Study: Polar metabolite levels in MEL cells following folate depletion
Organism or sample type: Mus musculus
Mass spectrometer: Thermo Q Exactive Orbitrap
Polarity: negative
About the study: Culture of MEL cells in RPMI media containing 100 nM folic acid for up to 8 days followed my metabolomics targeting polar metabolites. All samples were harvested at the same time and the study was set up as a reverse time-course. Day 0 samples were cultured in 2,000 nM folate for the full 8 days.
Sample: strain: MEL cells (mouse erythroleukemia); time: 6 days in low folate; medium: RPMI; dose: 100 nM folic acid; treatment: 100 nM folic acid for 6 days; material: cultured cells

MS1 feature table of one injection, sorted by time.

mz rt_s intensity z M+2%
121.077 136 5.6e4 - -
460.178 136 5.2e4 - -
834.591 136 2.8e4 - -
228.016 137 4.9e4 - -
182.046 137 2.7e4 - -
871.662 137 2.5e4 - -
146.025 139 6.0e4 - -
193.109 139 5.7e4 - -
244.014 139 3.7e4 - -
717.532 139 2.9e4 - -
223.603 139 2.7e4 - -
873.678 140 6.3e4 - -
212.021 140 3.3e4 - -
189.077 140 3.1e4 - -
197.050 140 3.1e4 - -
737.501 140 2.5e4 - -
93.035 142 8.1e4 - -
206.083 142 3.3e4 - -
143.916 142 3.1e4 - -
483.262 142 2.9e4 - -
774.550 142 2.4e4 - -
120.973 143 5.1e4 - -
113.061 143 5.1e4 - -
808.606 143 3.3e4 - -
460.332 143 2.3e4 - -
215.960 145 3.8e4 - -
726.549 145 3.0e4 - -
834.627 145 2.6e4 - -
199.008 146 3.6e5 - -
213.964 146 3.5e5 - -
203.003 146 1.3e5 - -
199.062 146 6.4e4 - -
250.146 146 2.9e4 - -
190.036 146 2.7e4 - -
155.072 147 9.3e4 - -
180.016 147 2.5e4 - -
166.015 147 2.3e4 - -
164.021 147 2.3e4 - -
245.104 149 4.9e4 - -
168.031 150 3.4e4 - -
